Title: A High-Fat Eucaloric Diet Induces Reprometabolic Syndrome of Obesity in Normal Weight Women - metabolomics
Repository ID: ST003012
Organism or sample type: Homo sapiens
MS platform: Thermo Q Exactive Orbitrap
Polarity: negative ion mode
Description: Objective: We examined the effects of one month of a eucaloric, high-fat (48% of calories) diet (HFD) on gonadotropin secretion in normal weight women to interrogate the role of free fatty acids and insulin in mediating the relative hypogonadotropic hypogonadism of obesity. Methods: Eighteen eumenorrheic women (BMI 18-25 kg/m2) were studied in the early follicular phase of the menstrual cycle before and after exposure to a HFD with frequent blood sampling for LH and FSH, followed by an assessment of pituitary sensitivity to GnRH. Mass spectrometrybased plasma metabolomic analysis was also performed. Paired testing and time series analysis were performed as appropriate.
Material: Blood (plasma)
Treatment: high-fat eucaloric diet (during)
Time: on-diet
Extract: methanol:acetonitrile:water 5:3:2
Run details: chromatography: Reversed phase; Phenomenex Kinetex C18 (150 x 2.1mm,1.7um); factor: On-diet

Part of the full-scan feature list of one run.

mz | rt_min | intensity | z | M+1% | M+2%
300.044 | 1.86 | 1.6e6 | 1 | 15 | 6
301.041 | 1.86 | 1.2e6 | - | - | -
359.066 | 1.86 | 8.4e5 | 1 | 16 | 10
377.077 | 1.86 | 6.5e5 | 1 | 17 | 13
121.028 | 1.87 | 2.7e6 | 1 | 9 | -
146.024 | 1.87 | 2.5e6 | 1 | 10 | -
377.022 | 1.87 | 1.6e6 | 1 | 21 | 14
345.050 | 1.87 | 8.3e5 | 1 | 18 | -
76.969 | 1.87 | 8.1e5 | - | - | -
339.003 | 1.87 | 6.8e5 | 1 | 23 | 15
297.135 | 1.87 | 4.3e5 | 1 | 15 | -
299.099 | 1.87 | 5.5e7 | 1 | 10 | 6
285.083 | 1.87 | 5.4e7 | - | - | -
240.077 | 1.87 | 8.4e6 | 1 | 19 | 5
241.075 | 1.87 | 7.1e6 | 1 | 6 | -
443.142 | 1.87 | 5.7e6 | 1 | 30 | 12
277.052 | 1.87 | 1.2e6 | - | - | -
267.073 | 1.87 | 8.5e5 | - | - | -
367.032 | 1.87 | 8.4e5 | 1 | 18 | 14
503.109 | 1.87 | 5.5e5 | 1 | 34 | 19
265.148 | 1.88 | 3.2e6 | 1 | 13 | 5
321.081 | 1.88 | 8.8e5 | 1 | 15 | 9
277.185 | 1.88 | 5.8e5 | 1 | 15 | -
297.153 | 1.88 | 1.8e6 | 1 | 15 | 5
239.078 | 1.89 | 1.1e8 | 1 | 3 | -
286.084 | 1.89 | 4.4e6 | 1 | 21 | 5
287.080 | 1.89 | 3.6e6 | 1 | 6 | 2
275.055 | 1.89 | 3.4e6 | - | - | -
221.067 | 1.89 | 2.5e6 | 1 | 6 | 8
302.074 | 1.89 | 6.9e5 | - | - | -
116.927 | 1.89 | 2.2e7 | - | - | -
143.107 | 1.90 | 1.6e6 | 1 | 10 | -
311.169 | 1.91 | 5.8e6 | 1 | 17 | 4
165.040 | 1.91 | 1.5e6 | - | - | -
134.893 | 1.91 | 9.5e5 | - | - | -
309.174 | 1.91 | 7.5e5 | 1 | 16 | -
225.062 | 1.91 | 4.9e5 | - | - | -
267.124 | 1.92 | 1.1e6 | 1 | 16 | -
100.932 | 1.93 | 4.4e5 | - | - | -
144.044 | 1.93 | 1.0e7 | 1 | 10 | -
325.185 | 1.94 | 5.4e6 | 1 | 20 | 4
541.335 | 1.94 | 1.2e6 | 1 | 20 | -
293.180 | 1.94 | 8.0e5 | 1 | 16 | -
556.326 | 1.94 | 5.4e5 | 1 | 27 | -
161.099 | 1.95 | 4.8e6 | 1 | 8 | 3
221.121 | 1.97 | 2.3e7 | 1 | 8 | 3
554.347 | 1.97 | 5.3e6 | 1 | 29 | 5
207.105 | 1.97 | 5.2e6 | 1 | 8 | 4
540.331 | 1.97 | 4.2e6 | - | - | -
339.200 | 1.97 | 2.3e6 | 1 | 18 | 6
237.098 | 1.97 | 7.4e5 | 1 | 5 | -
141.016 | 1.97 | 5.3e6 | - | - | -
158.060 | 1.97 | 3.4e6 | 1 | 10 | -
283.104 | 1.97 | 7.6e5 | 1 | 7 | -
222.120 | 1.97 | 6.8e5 | - | - | -
476.279 | 1.97 | 6.1e5 | 1 | 24 | -
297.120 | 1.97 | 5.2e5 | 1 | 9 | -
333.208 | 1.98 | 5.2e5 | 1 | 24 | -
578.347 | 2.01 | 2.4e6 | 1 | 31 | -
564.331 | 2.01 | 2.0e6 | 1 | 28 | 6
116.927 | 2.05 | 1.1e7 | - | - | -
141.016 | 2.05 | 4.5e6 | - | - | -
443.142 | 2.07 | 1.5e6 | 1 | 30 | 15
143.107 | 2.07 | 1.6e6 | 1 | 10 | -
239.060 | 2.08 | 9.3e6 | 1 | 2 | 10
223.028 | 2.08 | 1.6e6 | - | - | -
240.058 | 2.08 | 1.2e6 | 1 | 10 | 7
582.378 | 2.08 | 6.8e5 | 1 | 30 | 7
851.565 | 2.08 | 5.6e5 | 1 | 40 | -
568.363 | 2.08 | 5.5e5 | 1 | 28 | 8
405.268 | 2.09 | 6.8e5 | 1 | 26 | -
357.123 | 2.09 | 5.8e5 | 1 | 18 | -
160.956 | 2.10 | 7.2e5 | - | - | -
162.953 | 2.10 | 4.7e5 | - | - | -
106.040 | 2.12 | 8.5e6 | - | - | -
429.180 | 2.12 | 2.2e6 | 1 | 27 | -
443.196 | 2.12 | 1.3e6 | 1 | 24 | -
222.077 | 2.12 | 5.6e5 | 1 | 13 | -
419.284 | 2.12 | 5.5e5 | 1 | 27 | -
850.561 | 2.13 | 1.0e6 | - | - | -
445.200 | 2.14 | 2.6e6 | 1 | 20 | 3
431.185 | 2.14 | 2.4e6 | 1 | 22 | 3
227.165 | 2.14 | 9.0e5 | 1 | 14 | -
473.219 | 2.15 | 6.4e5 | 1 | 27 | -
383.175 | 2.16 | 1.5e6 | - | - | -
169.123 | 2.16 | 1.1e6 | 1 | 12 | -
865.580 | 2.16 | 9.1e5 | - | - | -
446.171 | 2.16 | 4.4e5 | 1 | 29 | -
157.122 | 2.16 | 1.3e7 | 1 | 9 | -
365.164 | 2.16 | 6.1e6 | 1 | 20 | 9
411.170 | 2.16 | 1.9e6 | 1 | 20 | 8
194.082 | 2.16 | 7.0e5 | - | - | -
489.147 | 2.16 | 5.3e5 | 1 | 39 | 17
503.163 | 2.18 | 6.0e5 | - | - | -
790.562 | 2.18 | 5.3e5 | - | - | -
313.079 | 2.20 | 3.8e6 | - | - | -
314.078 | 2.20 | 6.9e5 | - | - | -
83.024 | 2.20 | 5.3e6 | - | - | -
315.075 | 2.20 | 4.8e5 | 1 | 14 | -
864.577 | 2.21 | 1.7e6 | - | - | -
